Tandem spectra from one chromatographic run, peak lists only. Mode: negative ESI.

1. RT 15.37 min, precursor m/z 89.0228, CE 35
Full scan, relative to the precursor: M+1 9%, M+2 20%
<pre>
59.0123: 3
71.0122: 5
73.0098: 3
85.8995: 2
89.0228: 100
</pre>

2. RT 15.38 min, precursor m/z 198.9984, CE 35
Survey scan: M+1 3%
<pre>
58.9923: 22
68.9941: 26
78.9575: 2
128.9952: 100
146.9859: 13
154.9582: 12
180.9550: 3
</pre>

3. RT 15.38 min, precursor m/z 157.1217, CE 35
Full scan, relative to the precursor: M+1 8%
<pre>
78.9575: 10
113.0592: 8
116.0697: 3
134.9715: 8
157.1217: 100
</pre>

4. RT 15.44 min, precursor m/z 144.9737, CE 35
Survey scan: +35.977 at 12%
<pre>
56.9943: 100
60.9917: 12
61.0700: 2
83.0487: 8
99.0407: 4
99.0804: 3
100.9840: 15
101.0594: 8
</pre>

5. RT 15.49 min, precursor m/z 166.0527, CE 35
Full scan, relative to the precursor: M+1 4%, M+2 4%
<pre>
56.9942: 1
60.9916: 3
68.9941: 12
79.9356: 1
79.9557: 36
80.9635: 3
122.0310: 1
122.9658: 12
140.9764: 6
166.0526: 100
</pre>

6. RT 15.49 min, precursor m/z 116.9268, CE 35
<pre>
60.9916: 37
71.0485: 2
72.9682: 16
73.0279: 12
99.9240: 18
116.9268: 100
</pre>

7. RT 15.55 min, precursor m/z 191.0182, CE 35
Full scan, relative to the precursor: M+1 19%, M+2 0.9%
<pre>
57.0330: 3
85.0278: 32
86.0312: 2
87.0071: 50
88.0108: 3
94.9916: 3
111.0071: 100
112.0102: 8
129.0177: 7
191.0182: 6
</pre>

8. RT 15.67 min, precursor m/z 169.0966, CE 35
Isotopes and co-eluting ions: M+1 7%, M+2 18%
<pre>
62.9341: 6
71.0121: 6
125.0953: 11
142.1216: 7
150.0787: 7
152.1066: 7
169.0968: 100
</pre>

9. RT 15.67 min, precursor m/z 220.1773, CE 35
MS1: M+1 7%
<pre>
56.9943: 2
78.9572: 3
133.0281: 2
154.9583: 4
194.9628: 3
220.1775: 100
</pre>

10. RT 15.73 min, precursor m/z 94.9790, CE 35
<pre>
76.9684: 100
94.9789: 59
</pre>

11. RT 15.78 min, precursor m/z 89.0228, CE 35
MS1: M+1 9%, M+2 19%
<pre>
65.0285: 2
71.0123: 2
73.0099: 4
89.0228: 100
</pre>

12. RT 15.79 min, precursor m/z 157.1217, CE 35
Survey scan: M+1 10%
<pre>
60.9917: 3
78.9574: 7
113.0593: 7
134.9712: 8
157.1217: 100
</pre>

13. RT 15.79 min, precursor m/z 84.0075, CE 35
<pre>
58.3726: 94
59.9538: 85
82.3937: 100
</pre>

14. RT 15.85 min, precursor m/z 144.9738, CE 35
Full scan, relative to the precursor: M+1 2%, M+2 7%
<pre>
56.9943: 100
60.9916: 12
83.0487: 4
99.0416: 5
100.9839: 17
101.0592: 5
</pre>

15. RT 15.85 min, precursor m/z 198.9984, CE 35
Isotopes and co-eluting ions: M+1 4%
<pre>
58.9923: 22
68.9941: 28
78.9574: 3
128.9951: 100
146.9858: 15
154.9585: 8
</pre>

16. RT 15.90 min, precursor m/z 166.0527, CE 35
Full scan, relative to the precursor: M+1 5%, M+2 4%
<pre>
56.9942: 2
60.9915: 6
68.9941: 13
79.9557: 35
80.9635: 3
122.0312: 2
122.9658: 23
140.9763: 11
166.0526: 100
</pre>

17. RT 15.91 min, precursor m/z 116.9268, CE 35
<pre>
59.0123: 2
60.9915: 54
62.0367: 2
72.9681: 23
73.0279: 15
99.0070: 2
99.9240: 17
111.9543: 2
116.9268: 100
</pre>

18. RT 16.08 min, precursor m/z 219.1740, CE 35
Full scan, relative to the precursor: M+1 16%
<pre>
219.0950: 1
219.1741: 100
219.2090: 1
219.2648: 1
</pre>

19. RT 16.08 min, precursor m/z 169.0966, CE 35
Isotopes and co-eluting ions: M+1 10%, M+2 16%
<pre>
125.0955: 20
132.8926: 6
142.1213: 10
152.1059: 9
169.0966: 100
</pre>

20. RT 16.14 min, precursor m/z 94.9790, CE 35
<pre>
76.9684: 100
94.9789: 58
</pre>

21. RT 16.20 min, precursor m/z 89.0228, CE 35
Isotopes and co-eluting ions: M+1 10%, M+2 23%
<pre>
59.0125: 2
68.0769: 2
71.0123: 3
89.0228: 100
</pre>

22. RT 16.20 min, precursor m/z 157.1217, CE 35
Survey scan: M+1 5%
<pre>
74.0235: 9
94.9792: 5
113.0594: 5
130.0110: 4
157.1218: 100
</pre>

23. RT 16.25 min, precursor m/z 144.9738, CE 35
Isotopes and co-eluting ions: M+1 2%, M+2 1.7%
<pre>
56.9943: 100
60.9916: 14
99.0411: 5
100.9839: 20
</pre>

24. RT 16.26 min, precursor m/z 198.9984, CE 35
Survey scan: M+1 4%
<pre>
58.9923: 24
68.9941: 24
128.9951: 100
146.9858: 16
</pre>

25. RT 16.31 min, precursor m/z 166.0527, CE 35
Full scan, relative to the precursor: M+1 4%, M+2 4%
<pre>
56.9942: 10
59.9838: 2
60.9915: 31
68.9942: 16
79.9557: 26
96.9867: 3
114.9632: 2
122.9658: 100
140.9763: 47
166.0526: 79
</pre>

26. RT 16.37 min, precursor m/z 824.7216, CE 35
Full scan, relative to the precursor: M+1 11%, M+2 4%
<pre>
66.9763: 13
139.9104: 16
166.9596: 15
188.9379: 28
437.2729: 17
506.8298: 45
612.7891: 100
718.7585: 26
</pre>

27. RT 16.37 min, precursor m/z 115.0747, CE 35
<pre>
67.0468: 7
68.9940: 8
71.0122: 100
71.0487: 19
72.0440: 6
87.9531: 6
87.9831: 6
115.0748: 61
</pre>

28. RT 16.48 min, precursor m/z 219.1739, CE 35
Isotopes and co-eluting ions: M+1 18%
<pre>
219.0803: 1
219.1173: 1
219.1742: 100
219.2558: 1
</pre>

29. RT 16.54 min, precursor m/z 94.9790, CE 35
<pre>
76.9684: 100
94.9790: 72
</pre>

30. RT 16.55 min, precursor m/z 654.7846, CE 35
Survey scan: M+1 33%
<pre>
63.0746: 28
131.1045: 29
159.1245: 31
188.9382: 100
206.9489: 59
232.9209: 37
238.2665: 30
386.3252: 42
400.8659: 93
</pre>

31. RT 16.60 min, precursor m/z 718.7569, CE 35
<pre>
62.8960: 8
188.9376: 52
206.9480: 17
212.0127: 7
262.8094: 8
294.9026: 14
400.8663: 89
446.7769: 8
506.8301: 100
612.7901: 44
</pre>

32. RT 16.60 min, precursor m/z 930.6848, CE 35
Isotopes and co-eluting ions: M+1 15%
<pre>
152.8083: 10
188.9377: 12
278.1183: 12
358.7266: 10
506.8327: 14
578.8004: 10
612.7944: 64
718.7567: 100
824.7214: 43
</pre>

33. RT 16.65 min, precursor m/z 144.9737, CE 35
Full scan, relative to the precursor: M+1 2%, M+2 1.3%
<pre>
56.9943: 100
60.9915: 13
100.9839: 20
</pre>

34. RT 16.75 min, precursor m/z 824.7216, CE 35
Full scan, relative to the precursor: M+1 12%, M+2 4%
<pre>
68.0902: 4
400.8663: 19
506.8297: 37
535.5048: 5
542.9034: 5
562.9647: 5
607.3045: 5
612.7948: 100
718.7606: 27
756.1614: 5
</pre>

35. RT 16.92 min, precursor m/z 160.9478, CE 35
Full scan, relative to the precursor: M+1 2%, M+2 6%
<pre>
60.9916: 100
72.9681: 65
116.9579: 14
</pre>

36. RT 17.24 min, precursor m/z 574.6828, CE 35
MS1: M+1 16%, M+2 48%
<pre>
60.9915: 2
236.8599: 100
254.8702: 4
374.7719: 14
392.7825: 2
</pre>

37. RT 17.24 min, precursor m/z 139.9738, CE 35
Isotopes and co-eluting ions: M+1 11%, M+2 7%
<pre>
56.9942: 5
60.9915: 69
73.3038: 3
91.6137: 4
95.9841: 100
100.5884: 4
</pre>

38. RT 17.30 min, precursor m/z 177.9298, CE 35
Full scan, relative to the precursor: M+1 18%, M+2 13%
<pre>
86.3103: 76
91.2420: 100
98.7744: 79
100.7883: 74
136.0492: 80
139.5655: 76
139.5985: 76
146.3402: 78
146.6142: 76
166.7414: 90
</pre>

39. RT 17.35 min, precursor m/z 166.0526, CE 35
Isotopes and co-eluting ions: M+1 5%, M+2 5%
<pre>
60.9916: 5
68.9941: 28
79.9557: 30
80.9635: 3
122.0309: 2
122.9657: 7
130.1136: 1
136.0509: 1
140.9763: 5
166.0526: 100
</pre>

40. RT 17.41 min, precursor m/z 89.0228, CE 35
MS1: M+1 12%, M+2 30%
<pre>
59.0124: 4
73.0097: 4
86.9495: 3
89.0228: 100
</pre>

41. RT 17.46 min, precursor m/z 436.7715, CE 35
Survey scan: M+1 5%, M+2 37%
<pre>
72.9681: 3
236.8599: 100
254.8705: 4
</pre>

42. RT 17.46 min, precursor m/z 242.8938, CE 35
<pre>
58.2289: 12
60.9916: 100
75.8163: 14
82.4613: 13
122.7416: 16
129.6389: 15
131.0320: 14
154.9143: 48
183.2933: 14
215.6251: 16
</pre>

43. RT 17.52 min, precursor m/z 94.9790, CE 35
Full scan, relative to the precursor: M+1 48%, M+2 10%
<pre>
76.9684: 100
94.9790: 62
</pre>

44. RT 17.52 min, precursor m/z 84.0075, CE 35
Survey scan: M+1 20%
<pre>
57.3930: 96
57.4406: 94
58.8838: 90
63.3004: 98
70.4741: 97
73.2842: 100
81.6546: 97
</pre>

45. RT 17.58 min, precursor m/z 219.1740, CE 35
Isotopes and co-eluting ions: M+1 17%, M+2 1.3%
<pre>
60.9914: 1
94.9912: 1
219.1742: 100
</pre>

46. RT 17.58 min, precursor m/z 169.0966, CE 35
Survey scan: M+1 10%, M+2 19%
<pre>
65.9430: 7
125.0956: 14
142.1222: 13
169.0968: 100
</pre>

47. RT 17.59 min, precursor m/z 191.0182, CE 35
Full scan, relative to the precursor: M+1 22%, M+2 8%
<pre>
73.0279: 10
78.9573: 40
85.0278: 32
87.0071: 41
111.0072: 100
129.0178: 9
</pre>

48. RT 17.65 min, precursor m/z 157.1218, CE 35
<pre>
60.9914: 5
113.0591: 6
157.1219: 100
</pre>

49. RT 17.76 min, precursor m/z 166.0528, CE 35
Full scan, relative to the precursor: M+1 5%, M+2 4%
<pre>
56.9944: 1
60.9916: 2
68.9942: 18
79.9557: 36
80.9635: 3
121.0279: 1
122.0311: 1
122.9659: 9
140.9763: 4
166.0526: 100
</pre>

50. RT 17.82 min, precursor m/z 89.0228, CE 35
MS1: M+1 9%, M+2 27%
<pre>
59.0123: 5
71.0122: 3
89.0228: 100
</pre>

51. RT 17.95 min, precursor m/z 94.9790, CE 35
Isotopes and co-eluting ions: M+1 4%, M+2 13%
<pre>
76.9684: 100
94.9790: 68
</pre>

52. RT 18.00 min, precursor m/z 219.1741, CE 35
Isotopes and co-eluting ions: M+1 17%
<pre>
78.9573: 1
94.9914: 1
219.1741: 100
</pre>

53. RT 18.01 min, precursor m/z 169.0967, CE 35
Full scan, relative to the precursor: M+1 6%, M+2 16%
<pre>
71.0123: 6
125.0959: 7
134.9789: 6
142.1224: 6
169.0966: 100
</pre>

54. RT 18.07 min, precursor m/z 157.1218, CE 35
<pre>
60.9917: 4
72.9067: 3
74.0234: 4
78.9575: 4
113.0594: 5
157.1217: 100
</pre>

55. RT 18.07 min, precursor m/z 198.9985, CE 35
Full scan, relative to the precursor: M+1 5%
<pre>
58.9924: 25
60.9916: 15
68.9942: 27
78.9574: 3
128.9575: 2
128.9952: 100
146.9860: 13
154.9138: 4
154.9579: 8
</pre>

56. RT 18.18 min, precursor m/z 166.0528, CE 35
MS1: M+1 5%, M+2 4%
<pre>
56.9941: 1
60.9916: 5
68.9942: 15
79.9557: 33
80.9635: 2
122.0309: 1
122.9658: 11
136.0509: 1
140.9763: 6
166.0526: 100
</pre>

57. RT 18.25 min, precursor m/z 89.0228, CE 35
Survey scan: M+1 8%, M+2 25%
<pre>
59.0123: 5
71.0124: 2
72.9918: 3
73.0101: 3
76.1096: 2
89.0228: 100
</pre>

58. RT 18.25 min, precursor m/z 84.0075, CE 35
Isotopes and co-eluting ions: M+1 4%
<pre>
78.4432: 100
</pre>

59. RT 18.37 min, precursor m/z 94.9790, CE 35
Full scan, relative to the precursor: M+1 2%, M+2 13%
<pre>
76.9684: 100
94.9789: 63
</pre>

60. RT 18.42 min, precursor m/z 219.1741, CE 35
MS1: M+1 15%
<pre>
94.9912: 1
219.1741: 100
</pre>

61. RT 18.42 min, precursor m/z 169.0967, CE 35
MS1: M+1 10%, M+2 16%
<pre>
71.0126: 12
93.8955: 6
93.9025: 6
101.9311: 6
125.0954: 15
142.1218: 7
169.0965: 100
</pre>

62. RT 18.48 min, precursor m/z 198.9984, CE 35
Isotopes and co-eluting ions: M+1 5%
<pre>
58.9923: 19
60.9915: 7
68.9942: 27
78.9572: 4
128.9951: 100
146.9858: 15
154.9579: 13
</pre>

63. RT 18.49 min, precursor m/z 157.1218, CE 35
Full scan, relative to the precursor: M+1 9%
<pre>
56.9945: 3
78.9576: 10
113.0594: 7
134.9722: 6
157.1218: 100
</pre>

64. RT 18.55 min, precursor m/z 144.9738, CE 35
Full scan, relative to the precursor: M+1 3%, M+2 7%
<pre>
56.9943: 100
60.9915: 14
71.0130: 2
71.0488: 2
83.0486: 5
99.0410: 4
100.9839: 17
101.0587: 3
126.8475: 2
</pre>

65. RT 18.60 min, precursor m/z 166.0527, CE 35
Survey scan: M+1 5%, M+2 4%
<pre>
56.9943: 1
60.9916: 4
68.9942: 13
79.9557: 35
80.9635: 3
122.0311: 1
122.9658: 11
140.9765: 6
166.0526: 100
</pre>

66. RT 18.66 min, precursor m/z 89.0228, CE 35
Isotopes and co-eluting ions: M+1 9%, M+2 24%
<pre>
59.0123: 3
71.0122: 4
72.9915: 3
73.0098: 4
89.0228: 100
</pre>

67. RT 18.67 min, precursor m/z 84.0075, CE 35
<pre>
50.5736: 95
51.7443: 95
55.1568: 97
58.0731: 100
</pre>

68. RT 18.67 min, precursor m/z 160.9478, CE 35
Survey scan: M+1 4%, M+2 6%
<pre>
59.0122: 3
60.9916: 100
71.0123: 4
72.9681: 62
73.0274: 4
85.0275: 3
94.9912: 4
116.9580: 19
120.9707: 59
143.0331: 3
</pre>

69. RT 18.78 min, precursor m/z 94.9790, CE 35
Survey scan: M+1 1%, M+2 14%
<pre>
76.9684: 100
94.9790: 66
</pre>

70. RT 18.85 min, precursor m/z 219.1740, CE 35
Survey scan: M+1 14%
<pre>
219.0752: 1
219.0969: 1
219.1312: 1
219.1741: 100
219.2632: 1
</pre>

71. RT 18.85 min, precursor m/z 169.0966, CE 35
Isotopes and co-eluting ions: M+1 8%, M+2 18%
<pre>
53.9232: 5
61.0908: 5
74.9567: 5
125.0958: 7
153.9425: 6
169.0966: 100
</pre>

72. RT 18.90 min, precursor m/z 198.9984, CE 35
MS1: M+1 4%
<pre>
58.9923: 23
60.9916: 5
68.9942: 28
78.9574: 3
128.9952: 100
146.9857: 16
154.9583: 13
</pre>

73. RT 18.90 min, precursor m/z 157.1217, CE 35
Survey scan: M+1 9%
<pre>
78.9575: 7
79.9646: 2
113.0593: 5
157.1219: 100
</pre>

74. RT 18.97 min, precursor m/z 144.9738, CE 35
<pre>
56.9943: 100
60.9916: 13
83.0489: 6
99.0412: 5
100.9839: 18
101.0592: 7
</pre>

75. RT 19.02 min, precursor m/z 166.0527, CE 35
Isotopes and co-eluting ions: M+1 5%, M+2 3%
<pre>
56.9942: 1
60.9915: 3
68.9942: 13
79.9557: 34
80.9635: 3
122.0313: 1
122.9659: 12
136.0513: 1
140.9764: 7
166.0526: 100
</pre>

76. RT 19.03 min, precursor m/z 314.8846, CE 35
<pre>
78.9832: 3
190.9236: 4
274.8924: 9
278.8745: 7
296.8424: 6
296.8741: 100
314.8847: 68
</pre>

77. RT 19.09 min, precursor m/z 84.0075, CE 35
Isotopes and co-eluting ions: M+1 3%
<pre>
72.8913: 100
</pre>

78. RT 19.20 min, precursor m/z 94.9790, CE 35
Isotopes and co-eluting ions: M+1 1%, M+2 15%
<pre>
76.9684: 100
94.9789: 63
</pre>

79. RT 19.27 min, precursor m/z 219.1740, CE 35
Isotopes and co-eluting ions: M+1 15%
<pre>
219.0969: 1
219.1741: 100
219.2116: 1
219.2164: 1
219.2618: 1
</pre>

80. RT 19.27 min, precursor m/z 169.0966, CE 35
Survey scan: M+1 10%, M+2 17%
<pre>
71.0124: 7
84.9822: 6
125.0953: 13
142.1220: 11
169.0966: 100
</pre>

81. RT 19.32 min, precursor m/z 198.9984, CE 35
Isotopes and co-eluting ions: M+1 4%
<pre>
58.9923: 21
60.9914: 3
68.9942: 24
78.9573: 5
128.9952: 100
130.9906: 2
146.9860: 15
154.9584: 14
180.9547: 3
</pre>

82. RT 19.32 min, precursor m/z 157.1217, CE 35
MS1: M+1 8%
<pre>
55.9105: 2
74.0229: 2
78.9574: 6
113.0588: 4
119.0437: 3
134.9711: 6
157.1218: 100
</pre>

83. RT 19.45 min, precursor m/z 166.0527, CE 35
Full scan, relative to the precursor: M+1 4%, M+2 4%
<pre>
56.9942: 1
60.9915: 4
68.9941: 14
79.9557: 37
80.9635: 3
122.0310: 1
122.9658: 12
140.9764: 5
166.0526: 100
</pre>

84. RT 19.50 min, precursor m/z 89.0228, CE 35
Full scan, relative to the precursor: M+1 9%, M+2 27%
<pre>
59.0124: 3
63.9600: 3
71.0122: 3
74.9892: 3
89.0228: 100
</pre>

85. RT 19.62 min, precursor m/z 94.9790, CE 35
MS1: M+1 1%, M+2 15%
<pre>
76.9684: 100
94.9789: 66
</pre>

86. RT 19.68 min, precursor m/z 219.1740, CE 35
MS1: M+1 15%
<pre>
78.9574: 1
219.1742: 100
</pre>

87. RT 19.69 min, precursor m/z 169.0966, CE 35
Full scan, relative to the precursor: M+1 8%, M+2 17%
<pre>
71.0123: 9
82.8770: 6
83.8692: 6
106.8584: 7
123.0917: 7
125.0951: 12
146.0248: 5
169.0965: 100
</pre>

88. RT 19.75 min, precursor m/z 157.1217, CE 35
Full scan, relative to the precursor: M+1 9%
<pre>
78.9572: 11
113.0589: 8
134.9709: 7
157.1218: 100
</pre>

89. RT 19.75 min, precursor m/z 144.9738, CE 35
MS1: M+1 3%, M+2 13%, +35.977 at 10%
<pre>
56.9943: 100
60.9917: 14
71.0486: 5
83.0488: 8
99.0414: 5
100.9839: 18
101.0592: 7
</pre>

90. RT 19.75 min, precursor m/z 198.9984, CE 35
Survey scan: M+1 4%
<pre>
58.9923: 20
68.9941: 29
78.9574: 5
128.9952: 100
146.9861: 17
154.9583: 18
180.9547: 3
181.1332: 3
</pre>

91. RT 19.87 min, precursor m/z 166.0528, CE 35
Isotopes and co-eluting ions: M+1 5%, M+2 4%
<pre>
56.9942: 2
60.9916: 3
68.9942: 13
79.9557: 34
80.9635: 3
122.0312: 1
122.9659: 10
140.9763: 5
166.0526: 100
</pre>

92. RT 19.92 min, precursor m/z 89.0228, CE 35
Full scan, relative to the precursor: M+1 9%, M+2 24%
<pre>
59.0123: 4
73.0100: 3
73.9608: 2
89.0228: 100
</pre>

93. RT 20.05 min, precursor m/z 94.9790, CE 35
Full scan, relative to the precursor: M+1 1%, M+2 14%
<pre>
76.9684: 100
94.9790: 62
</pre>

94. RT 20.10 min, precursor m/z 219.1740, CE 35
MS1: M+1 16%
<pre>
219.0908: 1
219.1741: 100
219.2199: 1
219.2687: 1
</pre>

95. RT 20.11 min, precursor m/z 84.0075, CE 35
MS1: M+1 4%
<pre>
61.2751: 100
</pre>

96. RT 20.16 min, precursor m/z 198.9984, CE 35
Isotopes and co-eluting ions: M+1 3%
<pre>
58.9924: 20
68.9942: 25
78.9575: 7
128.9952: 100
130.9905: 3
146.9859: 12
154.9582: 18
</pre>

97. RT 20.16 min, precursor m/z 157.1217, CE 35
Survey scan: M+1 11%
<pre>
78.9574: 4
113.0592: 4
134.9712: 7
157.1217: 100
</pre>

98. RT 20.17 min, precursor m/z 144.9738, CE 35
<pre>
56.9943: 100
60.9915: 11
71.0484: 4
83.0483: 4
90.8763: 3
99.0411: 7
99.0786: 3
100.9840: 12
101.0589: 6
</pre>

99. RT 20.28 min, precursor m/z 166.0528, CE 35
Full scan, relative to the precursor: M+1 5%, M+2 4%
<pre>
56.9943: 1
60.9916: 3
68.9942: 12
79.9557: 39
80.9636: 3
122.9659: 10
140.9764: 6
166.0527: 100
</pre>

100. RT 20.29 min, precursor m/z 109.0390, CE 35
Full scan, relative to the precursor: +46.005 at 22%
<pre>
52.7007: 74
53.8017: 72
63.5367: 79
99.2706: 89
105.9782: 100
</pre>

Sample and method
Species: Mus musculus
Mass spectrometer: Thermo Q Exactive Orbitrap
Preparation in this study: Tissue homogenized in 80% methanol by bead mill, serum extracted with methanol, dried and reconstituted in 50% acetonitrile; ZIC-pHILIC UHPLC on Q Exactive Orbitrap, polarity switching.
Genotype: Akita diabetic dam
Treatment: 13C-glucose infusion of dam for 3 hours
Health: diabetic pregnancy (hyperglycemic)
Time: embryonic day 10
Material: maternal serum
Data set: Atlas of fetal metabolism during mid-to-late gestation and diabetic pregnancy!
